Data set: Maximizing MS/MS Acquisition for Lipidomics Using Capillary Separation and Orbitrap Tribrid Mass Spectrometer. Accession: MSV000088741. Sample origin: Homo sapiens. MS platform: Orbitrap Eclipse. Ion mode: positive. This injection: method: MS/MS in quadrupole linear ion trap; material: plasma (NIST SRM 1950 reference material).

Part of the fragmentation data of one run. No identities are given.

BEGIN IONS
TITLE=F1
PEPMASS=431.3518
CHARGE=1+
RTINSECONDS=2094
361.0450 712
360.1940 141
359.0090 163
341.1910 114
326.9450 118
217.0621 182
207.0400 228
203.0280 112
189.1350 195
167.1000 999
164.9610 243
151.0670 162
148.9520 163
135.0770 122
95.0790 114
93.0321 137
91.0651 300
83.0800 132
END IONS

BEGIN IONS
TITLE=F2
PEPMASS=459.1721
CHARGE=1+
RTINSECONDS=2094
383.3780 999
370.2860 121
356.0660 157
300.0370 306
299.1460 399
296.1350 161
240.1691 358
239.0431 386
226.0251 654
225.0090 635
222.0520 273
221.1651 431
167.9670 341
167.0540 506
159.0240 532
150.0501 301
149.0590 297
73.0851 240
END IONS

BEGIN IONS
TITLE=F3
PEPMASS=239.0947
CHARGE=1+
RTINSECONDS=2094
222.2721 493
221.9380 999
198.0041 406
176.1761 324
166.0920 298
158.1301 835
141.9900 459
130.1610 333
99.8600 404
97.0681 365
91.9430 552
90.9700 495
90.0830 306
89.0301 569
86.1111 394
72.9680 378
68.9940 639
56.9881 933
END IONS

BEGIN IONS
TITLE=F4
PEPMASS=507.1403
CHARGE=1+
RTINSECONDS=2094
497.8610 93
490.3801 218
465.9640 118
423.7881 100
412.0771 242
405.8800 106
382.0760 215
381.2800 74
367.3511 112
355.0911 106
354.1481 82
246.0111 79
191.1491 99
184.0000 105
136.9311 64
124.0210 306
122.9871 999
104.1410 331
END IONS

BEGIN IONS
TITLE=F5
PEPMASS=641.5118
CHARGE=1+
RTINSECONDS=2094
624.3990 76
623.6680 999
606.4341 134
605.4360 59
585.3130 88
361.4321 64
356.3880 84
342.1920 74
329.9861 79
284.2591 189
265.1931 140
264.3251 289
256.2630 98
202.1011 76
164.9210 115
97.1261 60
95.1160 93
68.9820 80
END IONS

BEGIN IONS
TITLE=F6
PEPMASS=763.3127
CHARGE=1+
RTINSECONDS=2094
746.2111 42
286.2870 188
186.0831 226
185.0720 253
184.0500 999
86.9830 35
85.9560 58
END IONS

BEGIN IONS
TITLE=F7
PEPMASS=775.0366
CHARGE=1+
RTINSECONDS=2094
714.9970 65
604.9790 35
578.0190 41
541.7950 36
513.7720 62
509.9360 103
467.8160 51
425.8340 52
315.3170 999
314.3481 538
184.0250 70
END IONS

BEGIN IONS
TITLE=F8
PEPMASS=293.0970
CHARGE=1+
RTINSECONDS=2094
275.1720 109
247.0301 61
237.0950 76
209.1421 72
205.0350 62
197.0040 212
177.0220 69
149.0230 393
122.9810 999
101.0500 879
95.0880 86
85.0801 61
83.0230 68
81.0420 79
71.0840 95
68.8951 77
58.9690 239
56.9590 171
END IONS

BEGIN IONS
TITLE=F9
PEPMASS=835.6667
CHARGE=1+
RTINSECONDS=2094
835.6710 419
777.1851 39
776.6420 417
652.6351 737
651.5541 33
185.0480 120
184.0560 999
146.9521 78
86.0510 100
END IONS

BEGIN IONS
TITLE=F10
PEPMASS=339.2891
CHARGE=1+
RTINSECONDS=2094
322.3610 478
304.3481 426
283.2160 447
135.0860 330
121.0770 419
111.0991 587
109.1001 353
98.0911 286
97.1111 999
95.1150 530
85.1050 377
83.0340 864
81.0101 416
71.0270 371
70.0851 259
69.0460 854
56.9950 839
54.9160 376
END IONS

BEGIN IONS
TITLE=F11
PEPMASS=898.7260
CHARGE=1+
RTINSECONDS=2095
841.6620 57
186.0120 56
185.0420 184
184.0891 999
86.0500 49
END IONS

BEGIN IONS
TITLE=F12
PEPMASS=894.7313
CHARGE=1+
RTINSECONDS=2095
894.7250 75
809.6840 350
750.8800 52
750.4990 151
723.6250 39
711.6290 62
626.5270 189
604.5440 46
324.7850 43
184.0331 999
146.8660 92
86.0810 51
END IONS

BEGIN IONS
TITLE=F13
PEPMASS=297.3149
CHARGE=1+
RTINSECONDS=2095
283.0580 195
281.0790 144
227.0470 999
226.0531 139
225.0190 419
152.9801 91
139.0510 105
133.0271 121
121.1151 169
97.1141 162
95.0550 150
85.0900 113
83.0861 187
81.0720 297
72.9501 232
71.0500 213
69.0710 239
56.9621 374
END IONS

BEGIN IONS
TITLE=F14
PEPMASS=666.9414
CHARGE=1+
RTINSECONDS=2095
648.7480 498
625.1050 344
624.7950 268
543.1630 378
542.8160 758
529.9861 248
515.6871 999
500.9601 611
459.1240 372
457.5410 211
431.8711 297
431.3700 278
416.8040 283
416.4090 468
403.7581 222
368.9950 228
358.7830 228
298.2870 409
END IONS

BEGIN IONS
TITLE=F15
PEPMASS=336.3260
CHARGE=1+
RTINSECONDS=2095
300.9980 403
202.1440 485
151.0110 777
149.8751 543
148.9351 511
135.0951 634
133.0951 357
111.0830 517
109.0260 479
102.0570 399
99.9900 448
97.0620 653
88.9730 341
85.1140 443
82.9200 487
81.0900 946
56.9460 999
54.9220 400
END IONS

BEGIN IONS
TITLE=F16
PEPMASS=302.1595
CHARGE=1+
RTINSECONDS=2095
284.1900 68
267.2341 56
260.1201 48
213.0990 206
202.0330 94
162.9560 114
140.9880 97
123.0981 164
109.0700 72
107.0120 69
102.1401 202
99.0851 999
95.0950 53
83.0490 71
81.1160 62
71.0180 93
56.9120 147
54.9670 102
END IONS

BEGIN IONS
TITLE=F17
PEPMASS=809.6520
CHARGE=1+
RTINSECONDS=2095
750.6490 131
626.5950 226
604.6350 35
184.9881 141
184.0760 999
146.9910 66
86.1070 62
END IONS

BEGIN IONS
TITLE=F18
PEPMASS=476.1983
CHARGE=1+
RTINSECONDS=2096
372.0830 500
301.9590 468
300.8921 436
299.8930 254
297.1941 232
284.3141 225
242.0890 261
240.0860 359
226.8900 474
225.9521 375
224.9500 200
224.1020 283
223.2061 232
222.0811 272
142.0580 999
102.0980 179
90.9860 187
88.0100 204
END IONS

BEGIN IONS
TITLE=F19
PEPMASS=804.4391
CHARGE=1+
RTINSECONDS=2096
745.5521 339
621.5330 999
607.3500 60
599.6660 51
599.3521 37
427.2101 366
358.9840 30
355.0960 124
313.1640 56
285.0020 47
223.0370 45
184.0350 284
147.0230 169
86.0601 169
END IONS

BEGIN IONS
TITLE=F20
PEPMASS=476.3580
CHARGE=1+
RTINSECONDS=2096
476.3611 78
381.3321 249
369.1180 803
354.9570 77
313.0591 117
299.0630 877
295.1281 731
285.0370 52
281.1030 148
239.0291 999
226.9361 111
225.0110 748
221.0721 801
167.0981 383
148.9801 531
117.0721 58
91.0480 72
73.0031 124
END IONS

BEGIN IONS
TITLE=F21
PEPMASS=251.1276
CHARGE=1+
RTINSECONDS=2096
233.0840 150
204.9870 34
191.2141 37
176.9870 57
174.9190 32
163.0311 41
153.0541 56
149.0280 323
135.1170 32
120.1040 115
117.0960 31
108.9761 31
99.0100 262
97.0431 34
95.0380 132
81.0810 37
58.8961 999
56.9660 149
END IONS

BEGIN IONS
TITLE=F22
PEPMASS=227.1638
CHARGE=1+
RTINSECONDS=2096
209.1021 112
171.0260 31
149.1131 43
135.0750 39
124.9850 31
123.0890 39
121.0930 63
109.1300 44
107.0441 44
97.1010 41
95.0710 59
83.0691 437
72.9670 147
69.0230 64
57.0060 59
54.9281 999
END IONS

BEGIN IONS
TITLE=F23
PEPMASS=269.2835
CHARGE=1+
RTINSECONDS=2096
227.0630 61
213.0950 76
209.2180 83
148.9190 68
125.1060 86
123.0710 68
111.0471 66
109.0600 71
99.0250 999
97.0790 76
95.0220 86
85.0200 95
83.0750 146
80.9840 72
71.0160 75
69.0510 170
57.0090 233
54.9661 344
END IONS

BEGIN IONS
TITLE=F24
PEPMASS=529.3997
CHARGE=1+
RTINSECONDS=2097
511.3611 219
452.2820 32
346.1891 30
258.0020 32
184.0121 999
104.1050 715
102.0920 67
86.0841 52
END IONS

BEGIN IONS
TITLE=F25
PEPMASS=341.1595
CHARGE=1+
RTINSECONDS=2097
324.9950 251
123.1011 40
102.1321 31
99.0721 999
95.0300 95
93.1160 30
91.0171 664
85.0780 53
82.9810 59
81.0070 88
73.0490 752
68.9900 49
56.9921 167
54.9640 179
END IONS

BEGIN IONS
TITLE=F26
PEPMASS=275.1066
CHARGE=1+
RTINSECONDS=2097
257.1591 324
219.0880 70
197.0250 314
173.1980 87
165.0990 87
163.1830 84
150.9330 77
149.1440 134
137.1670 109
134.9920 100
123.1431 325
111.1130 99
109.1050 102
106.9690 89
105.0360 999
95.1001 148
69.0280 89
56.9700 140
END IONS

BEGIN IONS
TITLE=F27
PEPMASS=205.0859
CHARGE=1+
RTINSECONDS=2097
191.1980 126
188.0540 581
177.8670 143
165.1540 121
160.1140 325
150.0150 999
148.9781 201
145.9261 165
144.1670 145
135.1171 125
132.9710 128
124.1570 218
94.9890 111
93.0560 157
87.9210 174
86.9440 117
68.9371 106
56.9990 269
END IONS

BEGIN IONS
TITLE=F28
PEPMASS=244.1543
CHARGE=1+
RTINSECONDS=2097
244.1510 200
226.1320 45
216.1711 47
215.8211 57
187.9570 84
169.9530 39
162.9991 41
162.0840 39
159.9380 95
142.0310 56
129.9000 41
124.0850 32
111.9471 67
97.1041 41
83.0011 999
72.9641 290
56.9910 32
54.9380 859
END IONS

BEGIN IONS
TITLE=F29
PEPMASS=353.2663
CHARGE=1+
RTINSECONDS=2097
335.1090 655
297.1090 261
293.0690 260
265.1660 266
233.0710 222
177.1511 282
123.1450 312
115.0640 275
99.9590 616
98.9760 999
97.1350 446
95.0180 302
83.0170 342
81.1110 357
69.0181 362
66.8810 231
58.9171 243
57.0020 849
END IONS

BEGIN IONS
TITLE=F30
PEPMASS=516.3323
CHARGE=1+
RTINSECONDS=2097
481.5781 42
355.2701 392
327.2520 234
183.0671 30
129.0870 32
126.9950 65
119.1320 180
102.0891 999
100.1400 57
95.0960 41
88.0190 72
85.0470 86
73.9850 37
END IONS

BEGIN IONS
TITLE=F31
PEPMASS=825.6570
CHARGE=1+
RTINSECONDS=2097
813.9190 40
766.6360 104
642.5860 61
185.0510 150
184.0201 999
86.0850 113
END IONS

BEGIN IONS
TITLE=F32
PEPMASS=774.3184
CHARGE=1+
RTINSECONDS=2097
717.6170 507
716.1690 337
652.6550 518
605.9470 335
593.5720 999
578.9481 329
553.1290 198
542.9390 447
510.8411 487
483.7980 199
468.8170 423
441.9420 212
426.7470 266
384.8420 351
316.3560 397
315.3380 610
184.0141 774
147.0250 390
END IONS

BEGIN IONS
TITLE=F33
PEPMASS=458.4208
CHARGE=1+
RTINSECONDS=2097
402.3650 102
358.8880 118
358.1190 71
345.9601 69
308.6710 64
308.3061 690
307.9691 125
307.3350 53
203.2120 346
199.1750 260
194.1380 66
181.0690 270
159.0910 64
153.0840 165
127.0640 999
121.0581 100
109.1181 119
88.0850 166
END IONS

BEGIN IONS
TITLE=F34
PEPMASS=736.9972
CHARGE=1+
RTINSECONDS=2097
659.1770 416
658.8590 449
620.0560 306
617.1011 499
584.9460 340
552.9310 453
547.4330 750
525.9141 233
510.9150 849
495.7820 248
483.8651 356
468.8670 301
465.4700 999
441.8960 214
437.3080 291
426.7961 622
356.8560 209
229.1030 271
END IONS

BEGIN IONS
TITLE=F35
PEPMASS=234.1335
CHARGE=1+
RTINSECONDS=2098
217.1171 999
216.1380 84
199.0540 186
178.0960 68
173.0410 965
154.9820 955
147.0831 125
129.0190 157
111.0950 699
100.9440 148
99.0431 100
96.9570 61
89.0290 159
82.9420 94
70.9640 83
56.9481 144
54.9760 120
42.9120 77
END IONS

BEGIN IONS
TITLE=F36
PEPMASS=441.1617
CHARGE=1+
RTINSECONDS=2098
399.0070 42
385.1760 42
381.1301 71
370.7560 89
356.8710 160
352.1960 516
315.1010 77
265.1070 75
180.9340 56
159.0050 141
121.1580 54
109.0400 51
99.0521 999
97.0971 48
95.1190 44
71.0041 44
69.0680 54
54.9651 41
END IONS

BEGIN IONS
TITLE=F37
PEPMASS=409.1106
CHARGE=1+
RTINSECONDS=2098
391.1060 112
366.9840 108
352.8750 104
349.0740 84
306.9660 64
281.0351 73
270.9810 810
229.0331 999
123.0391 72
111.0340 76
100.9630 86
97.0831 93
95.0470 119
85.0911 99
83.0670 81
71.0960 142
66.9810 61
56.9980 144
END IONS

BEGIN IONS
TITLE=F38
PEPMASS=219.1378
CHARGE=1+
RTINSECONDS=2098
202.9680 72
174.0701 124
161.9750 58
155.9160 441
154.8880 108
130.1560 89
129.0250 61
128.1561 65
111.0310 269
102.0051 53
101.0540 177
100.1060 999
84.0070 138
82.9560 127
68.9900 56
54.9970 132
45.9031 78
44.9260 170
END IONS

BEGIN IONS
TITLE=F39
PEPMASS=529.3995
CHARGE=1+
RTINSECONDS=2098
513.3000 38
512.7130 102
512.3181 185
495.4550 45
477.2601 66
462.4781 31
369.6631 79
369.2761 370
368.8340 35
292.9761 43
278.0070 45
264.2841 31
185.0501 406
184.0860 999
105.0350 220
104.0970 943
94.9951 41
86.0270 136
END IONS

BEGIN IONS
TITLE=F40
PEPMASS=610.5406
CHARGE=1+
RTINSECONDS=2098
593.5261 153
576.8260 171
576.4011 336
517.3010 161
485.3030 130
401.9411 134
368.0580 131
356.0490 863
355.0930 999
337.1271 142
313.2870 194
307.2840 139
285.0061 183
201.8881 133
149.1040 202
121.1611 143
91.0921 184
68.9840 134
END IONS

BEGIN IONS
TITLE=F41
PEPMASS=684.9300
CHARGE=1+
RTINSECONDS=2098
666.8080 143
620.9130 126
552.9490 160
523.4890 999
467.5020 393
439.3800 683
430.1161 579
429.0391 207
411.4110 840
383.3020 277
360.0250 385
358.9350 413
356.0840 165
239.1250 128
221.0790 156
109.0980 157
95.1060 140
71.0680 122
END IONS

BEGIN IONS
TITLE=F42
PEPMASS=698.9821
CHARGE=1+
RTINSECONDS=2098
635.0941 417
557.0040 289
532.9061 174
370.1170 407
369.0830 312
300.0200 352
299.0681 743
296.0861 350
295.1351 505
240.2010 294
239.8781 211
239.0670 999
225.9760 349
225.0381 845
222.1250 498
221.1190 690
167.0181 322
149.1180 461
END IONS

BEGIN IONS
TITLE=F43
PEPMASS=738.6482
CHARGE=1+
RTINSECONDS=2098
682.3490 44
681.4980 37
617.7950 47
599.4680 142
557.6910 33
551.3030 31
467.4390 56
396.8660 33
367.2641 31
329.2850 31
186.0601 54
185.0130 234
184.0840 999
146.8710 37
104.1210 32
95.1341 53
85.9191 52
74.0880 44
END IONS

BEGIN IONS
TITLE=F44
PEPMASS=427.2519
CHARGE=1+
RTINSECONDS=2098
203.1131 999
185.1391 281
139.0930 293
121.1411 111
71.0260 138
57.0151 89
END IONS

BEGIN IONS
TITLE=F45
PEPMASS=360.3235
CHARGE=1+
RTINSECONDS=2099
343.1890 366
305.0221 299
301.1740 389
249.1271 284
203.1191 248
184.9610 975
179.0041 264
163.0791 579
157.0161 248
151.1481 341
149.1521 373
135.0611 430
128.9370 726
123.0610 999
111.0130 237
95.0501 276
69.0610 499
56.9680 483
END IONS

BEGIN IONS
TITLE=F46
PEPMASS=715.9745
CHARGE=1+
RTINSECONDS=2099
605.9791 601
591.9011 220
578.9960 601
564.8511 175
542.9681 308
514.9691 190
514.5840 186
510.9181 923
495.9150 159
483.9290 142
468.9521 774
442.0050 189
426.8170 682
400.7761 176
399.8310 256
384.7670 999
357.0950 140
356.6530 247
END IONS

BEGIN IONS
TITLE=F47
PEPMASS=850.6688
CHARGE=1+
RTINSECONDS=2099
791.7560 35
577.4780 40
184.0791 999
86.0420 49
END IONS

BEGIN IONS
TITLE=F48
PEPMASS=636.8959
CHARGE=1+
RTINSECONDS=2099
621.3570 106
620.7100 999
620.3690 83
603.5060 205
602.6830 85
514.8091 62
513.9040 65
472.7300 60
430.6701 78
386.6880 61
382.4041 51
358.8690 70
339.2610 382
302.3710 76
284.2550 232
266.1390 99
265.3191 66
264.2330 65
END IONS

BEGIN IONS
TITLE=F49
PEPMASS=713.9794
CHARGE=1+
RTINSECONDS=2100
604.4971 147
603.9990 462
589.8500 189
576.9371 871
562.9810 230
561.9020 204
541.4120 145
540.8911 337
534.9280 214
512.7540 367
508.8890 996
481.5690 139
466.9340 857
440.2290 138
439.7570 374
424.8880 999
382.7761 916
354.7050 457
END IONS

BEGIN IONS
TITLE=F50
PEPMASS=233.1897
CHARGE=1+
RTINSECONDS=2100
217.2260 446
214.9920 528
205.0601 334
177.9810 318
177.0600 999
173.0741 473
163.0181 344
158.9121 271
144.9700 397
135.0880 333
121.0451 437
104.9260 372
99.0761 274
95.1050 375
79.0090 271
69.0631 387
58.9900 380
56.9520 988
END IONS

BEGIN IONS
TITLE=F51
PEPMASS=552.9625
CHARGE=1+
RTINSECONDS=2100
510.9730 200
468.9140 400
426.8401 684
384.7070 999
372.0951 36
356.8030 269
241.0591 71
240.0710 87
238.8510 33
227.0321 38
223.1140 34
221.9960 51
220.9980 34
END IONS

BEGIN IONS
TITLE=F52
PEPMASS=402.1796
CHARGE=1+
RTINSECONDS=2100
314.2170 147
300.0540 193
296.1170 406
295.0880 82
240.0460 387
239.1080 153
228.1840 68
226.0810 570
225.0700 444
222.1110 250
220.9230 114
171.0340 183
167.9540 59
166.9390 118
149.0300 142
100.1171 393
99.0301 999
91.1071 74
END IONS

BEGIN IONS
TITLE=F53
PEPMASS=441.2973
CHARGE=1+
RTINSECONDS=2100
385.1000 59
381.3420 108
352.1390 415
315.1470 55
265.2850 75
181.1241 56
158.9710 98
134.9310 33
127.0010 42
110.9770 75
109.1090 43
101.0640 37
98.9970 999
56.9921 38
END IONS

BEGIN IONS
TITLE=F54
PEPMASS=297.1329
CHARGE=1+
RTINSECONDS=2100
283.0001 373
281.1110 213
228.9471 191
227.1201 999
226.0590 170
225.0420 371
121.1360 99
111.1160 147
97.0350 169
94.9730 140
91.0830 264
84.9940 108
81.0201 211
73.0070 295
70.9660 105
68.9461 168
57.0110 324
54.9921 300
END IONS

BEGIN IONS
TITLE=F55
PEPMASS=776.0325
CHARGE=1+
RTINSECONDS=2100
719.2870 514
718.8571 893
608.8750 595
595.0341 476
581.9070 623
566.8271 445
545.9340 589
524.8420 391
519.0140 449
517.9460 450
513.8751 999
512.8140 580
487.1380 461
486.2210 409
472.1410 496
471.7010 436
470.9700 390
429.8590 440
END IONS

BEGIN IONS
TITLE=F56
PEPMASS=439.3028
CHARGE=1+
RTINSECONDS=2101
383.7471 34
383.1400 999
379.2870 137
327.0981 901
109.0090 32
102.1190 58
95.0750 54
85.1000 46
70.9610 33
66.9390 39
56.9310 123
END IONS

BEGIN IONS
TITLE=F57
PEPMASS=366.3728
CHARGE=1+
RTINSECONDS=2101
356.8220 412
349.3430 480
348.2190 508
284.2630 349
162.9971 267
135.0770 345
121.0051 324
111.0110 326
101.0251 762
97.0750 862
95.0280 360
88.0430 734
85.0260 368
83.0770 573
81.0100 584
69.0520 293
58.9280 879
57.0620 999
END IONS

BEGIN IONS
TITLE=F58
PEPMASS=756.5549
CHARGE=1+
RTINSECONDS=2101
570.5480 82
186.0580 134
185.0871 278
184.0491 999
86.0951 47
END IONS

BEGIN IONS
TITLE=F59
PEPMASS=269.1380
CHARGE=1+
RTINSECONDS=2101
253.2720 63
252.0070 70
228.0420 156
209.9541 100
196.1471 77
167.9980 86
158.0111 186
122.0421 83
109.1431 109
100.0020 380
98.9881 999
84.9900 66
83.0690 89
82.0090 55
68.9990 79
57.0151 393
56.0071 106
54.9710 255
END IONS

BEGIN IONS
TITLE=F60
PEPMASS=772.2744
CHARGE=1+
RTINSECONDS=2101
716.5580 257
714.9870 120
605.0580 84
592.5520 513
570.6561 182
541.8521 132
513.8610 124
509.9060 171
482.8490 71
467.8751 114
425.9010 110
383.8540 83
315.3621 999
314.3590 521
185.1570 75
184.0840 390
146.8911 238
86.0890 83
END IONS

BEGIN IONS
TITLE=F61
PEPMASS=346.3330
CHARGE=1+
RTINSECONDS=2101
318.1380 356
257.1560 299
246.2490 433
199.1001 329
148.8981 413
112.0661 286
102.0441 481
101.0520 334
98.9520 999
97.0931 323
95.0230 298
87.1100 471
84.0411 365
82.9691 473
80.9990 472
69.0410 486
67.0100 388
55.0570 425
END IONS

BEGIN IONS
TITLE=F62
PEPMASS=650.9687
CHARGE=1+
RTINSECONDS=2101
632.9740 196
632.6310 263
582.9870 266
551.1061 380
550.7690 622
523.9000 290
508.9070 405
481.8730 202
466.8890 545
439.9061 180
425.2151 81
424.7920 240
398.7901 81
398.3730 81
358.8170 107
282.2470 154
278.3291 131
264.2430 999
END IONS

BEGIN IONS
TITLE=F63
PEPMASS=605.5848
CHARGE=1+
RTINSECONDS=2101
605.5811 658
570.5970 818
569.5620 42
346.3510 999
299.3070 960
272.3380 46
265.2930 136
264.1750 235
163.0291 32
135.0980 66
111.1210 31
109.1210 73
95.0610 138
85.0980 37
83.0610 80
71.0360 86
68.9930 51
66.9851 70
END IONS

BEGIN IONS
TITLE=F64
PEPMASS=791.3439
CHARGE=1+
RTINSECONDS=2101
775.3000 153
733.6260 46
315.2931 267
314.3281 180
184.0771 999
END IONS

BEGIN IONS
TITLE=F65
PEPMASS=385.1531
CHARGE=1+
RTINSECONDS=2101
358.9861 84
301.2230 82
300.8900 150
298.9920 114
297.1211 118
241.0830 373
239.0930 155
229.0010 111
227.0140 999
225.8890 139
225.0920 485
223.0450 203
221.0730 162
166.9590 240
149.0560 228
99.0621 120
90.9890 141
72.9911 173
END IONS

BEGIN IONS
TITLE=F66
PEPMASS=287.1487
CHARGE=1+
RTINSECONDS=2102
269.0630 271
259.2801 134
212.9931 158
203.0171 170
199.1871 192
185.0380 143
171.0270 246
147.0300 160
135.0550 153
124.9360 151
121.0320 136
119.0620 130
109.0340 155
99.0810 999
82.9800 130
73.0700 259
69.0260 438
55.0161 338
END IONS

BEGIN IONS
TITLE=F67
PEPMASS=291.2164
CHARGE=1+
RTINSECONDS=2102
273.1801 219
244.9931 122
213.0551 174
197.0031 558
179.1270 173
175.0931 107
149.1460 104
135.1540 135
133.0380 113
123.0130 400
121.0240 999
109.1000 154
105.0360 219
95.1020 121
85.0451 225
69.0400 77
59.0280 159
56.9190 469
END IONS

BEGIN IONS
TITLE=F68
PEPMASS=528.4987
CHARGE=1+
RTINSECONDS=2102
511.4640 31
444.3390 34
402.8891 49
373.8900 32
345.2901 40
283.3400 60
282.8560 30
184.0540 199
133.0590 51
104.0550 155
102.1171 999
100.9940 40
97.0471 38
89.0531 71
86.0991 40
END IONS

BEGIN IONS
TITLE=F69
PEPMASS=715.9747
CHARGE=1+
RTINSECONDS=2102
608.2000 260
580.9530 513
565.9890 287
544.9741 337
523.7860 402
517.0500 224
516.6080 222
512.9681 999
495.8990 262
485.8361 404
470.8351 620
442.8840 304
428.7720 879
401.7390 226
400.9001 301
386.7851 613
384.6860 260
358.6601 316
END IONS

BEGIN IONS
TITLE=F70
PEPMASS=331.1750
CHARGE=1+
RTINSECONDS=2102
313.2480 101
270.9980 266
257.1211 63
229.0450 232
176.9931 76
162.9710 65
149.0270 58
117.0251 73
108.0540 199
99.0451 999
95.0690 91
90.9831 99
85.0100 56
72.9350 54
71.0200 100
69.0380 53
56.9831 121
54.9550 55
END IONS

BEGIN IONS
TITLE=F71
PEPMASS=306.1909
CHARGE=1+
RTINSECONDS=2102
288.2180 129
264.2420 100
259.9211 84
246.1941 105
228.0570 86
226.9191 87
204.2050 88
174.9791 104
150.8960 88
135.1220 75
123.0920 107
113.0360 168
111.1410 92
99.0031 999
95.0280 119
88.0870 398
73.0351 267
57.0041 74
END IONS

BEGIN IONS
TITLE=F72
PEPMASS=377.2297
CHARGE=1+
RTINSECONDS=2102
360.2530 248
343.1941 181
336.1450 931
274.0930 301
259.1080 146
184.8990 149
179.0760 332
142.1681 117
135.1691 160
129.0081 149
122.0660 140
105.0311 339
102.1150 999
100.0220 133
96.9461 138
83.0331 186
81.0110 116
71.0681 235
END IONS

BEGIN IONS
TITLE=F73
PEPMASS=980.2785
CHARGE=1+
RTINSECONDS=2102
686.3051 244
635.7320 411
545.7720 217
505.3781 245
504.1551 280
503.2480 184
358.8701 916
355.1771 801
323.1820 195
299.1901 999
298.8540 299
285.2480 404
280.9230 224
239.1511 233
238.8210 322
225.0451 517
221.1561 959
166.8400 296
END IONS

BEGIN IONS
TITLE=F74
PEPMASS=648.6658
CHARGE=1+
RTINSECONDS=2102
648.6660 810
631.4190 66
630.6840 999
612.4531 57
548.8370 49
536.3420 83
465.0001 52
366.3770 82
349.2601 48
300.1981 175
283.0420 45
280.2870 205
264.2291 670
262.1161 275
252.1841 105
111.0920 47
109.0171 49
97.1140 44
END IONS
